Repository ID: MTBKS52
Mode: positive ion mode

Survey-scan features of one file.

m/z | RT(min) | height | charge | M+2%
687.631 | 15.56 | 2.1e1 | - | -
691.397 | 15.56 | 1.1e1 | - | -
599.644 | 15.56 | 9.1e0 | - | -
520.479 | 15.57 | 5.9e1 | - | -
609.607 | 15.57 | 3.9e1 | - | -
457.313 | 15.57 | 2.3e1 | - | -
599.528 | 15.57 | 2.3e1 | - | -
699.645 | 15.57 | 1.7e1 | - | -
429.298 | 15.57 | 1.3e1 | - | -
452.410 | 15.57 | 1.2e1 | - | -
633.596 | 15.58 | 3.1e1 | - | -
466.425 | 15.58 | 2.8e1 | - | -
773.480 | 15.58 | 2.4e1 | - | -
101.004 | 15.58 | 2.3e1 | - | -
705.719 | 15.58 | 1.5e1 | - | -
125.972 | 15.58 | 1.0e1 | - | -
496.476 | 15.58 | 6.0e1 | - | -
614.561 | 15.58 | 4.6e1 | - | -
595.595 | 15.58 | 4.6e1 | - | -
143.065 | 15.58 | 2.8e1 | - | -
625.648 | 15.58 | 2.7e1 | - | -
765.444 | 15.58 | 2.1e1 | - | -
471.326 | 15.58 | 2.1e1 | - | -
653.656 | 15.58 | 1.9e1 | - | -
114.014 | 15.58 | 1.9e1 | - | -
584.488 | 15.58 | 1.5e1 | - | -
731.424 | 15.58 | 1.4e1 | - | -
581.562 | 15.59 | 5.5e1 | - | -
498.493 | 15.59 | 5.3e1 | - | -
623.618 | 15.59 | 3.6e1 | - | -
523.496 | 15.59 | 3.6e1 | - | -
573.506 | 15.59 | 3.0e1 | - | -
495.467 | 15.59 | 2.1e1 | - | -
603.560 | 15.60 | 4.1e1 | - | -
732.726 | 15.60 | 2.2e1 | - | -
691.688 | 15.60 | 1.9e1 | - | -
551.530 | 15.61 | 6.2e1 | - | -
384.342 | 15.61 | 6.1e1 | - | -
581.572 | 15.61 | 5.7e1 | - | -
645.612 | 15.61 | 3.2e1 | - | -
138.976 | 15.61 | 2.6e1 | - | -
654.586 | 15.61 | 2.4e1 | - | -
101.964 | 15.61 | 1.7e1 | - | -
306.884 | 15.61 | 1.6e1 | - | -
591.557 | 15.62 | 5.3e1 | - | -
664.648 | 15.62 | 5.3e1 | - | -
630.579 | 15.62 | 5.2e1 | - | -
656.604 | 15.62 | 3.1e1 | - | -
714.668 | 15.62 | 3.0e1 | - | -
597.616 | 15.62 | 2.8e1 | - | -
499.493 | 15.62 | 1.8e1 | - | -
487.348 | 15.62 | 1.1e1 | - | -
840.494 | 15.62 | 1.1e1 | - | -
145.956 | 15.63 | 5.0e1 | - | -
494.457 | 15.63 | 3.9e1 | - | -
413.268 | 15.63 | 2.9e1 | - | -
643.587 | 15.63 | 2.2e1 | - | -
689.644 | 15.63 | 2.0e1 | - | -
546.497 | 15.64 | 5.7e1 | - | -
607.597 | 15.64 | 5.2e1 | - | -
575.526 | 15.64 | 4.1e1 | - | -
609.603 | 15.64 | 4.1e1 | - | -
518.462 | 15.64 | 3.8e1 | - | -
666.665 | 15.64 | 3.8e1 | - | -
651.656 | 15.64 | 2.8e1 | - | -
443.326 | 15.64 | 1.1e1 | - | -
630.589 | 15.64 | 6.0e1 | - | -
660.630 | 15.64 | 5.3e1 | - | -
549.505 | 15.64 | 4.1e1 | - | -
492.443 | 15.64 | 3.2e1 | - | -
464.418 | 15.64 | 1.4e1 | - | -
593.572 | 15.65 | 5.3e1 | - | -
182.961 | 15.65 | 4.8e1 | - | -
728.700 | 15.65 | 2.7e1 | - | -
645.601 | 15.65 | 2.7e1 | - | -
572.511 | 15.66 | 4.1e1 | - | -
554.410 | 15.66 | 1.5e1 | - | -
664.669 | 15.67 | 5.2e1 | - | -
628.571 | 15.67 | 4.2e1 | - | -
535.502 | 15.67 | 3.3e1 | - | -
480.451 | 15.67 | 3.3e1 | - | -
583.583 | 15.67 | 3.3e1 | - | -
223.990 | 15.67 | 3.1e1 | - | -
629.576 | 15.67 | 3.0e1 | - | -
547.488 | 15.67 | 2.5e1 | - | -
497.476 | 15.67 | 2.4e1 | - | -
530.457 | 15.67 | 2.1e1 | - | -
599.513 | 15.67 | 1.8e1 | - | -
694.716 | 15.67 | 1.7e1 | - | -
621.612 | 15.68 | 4.8e1 | - | -
544.486 | 15.68 | 3.6e1 | - | -
661.627 | 15.68 | 3.3e1 | - | -
138.974 | 15.68 | 2.3e1 | - | -
595.588 | 15.69 | 4.7e1 | - | -
385.344 | 15.69 | 3.7e1 | - | -
659.628 | 15.69 | 2.3e1 | - | -
671.607 | 15.69 | 2.1e1 | - | -
478.429 | 15.69 | 2.1e1 | - | -
717.698 | 15.69 | 1.5e1 | - | -
520.478 | 15.69 | 5.7e1 | - | -
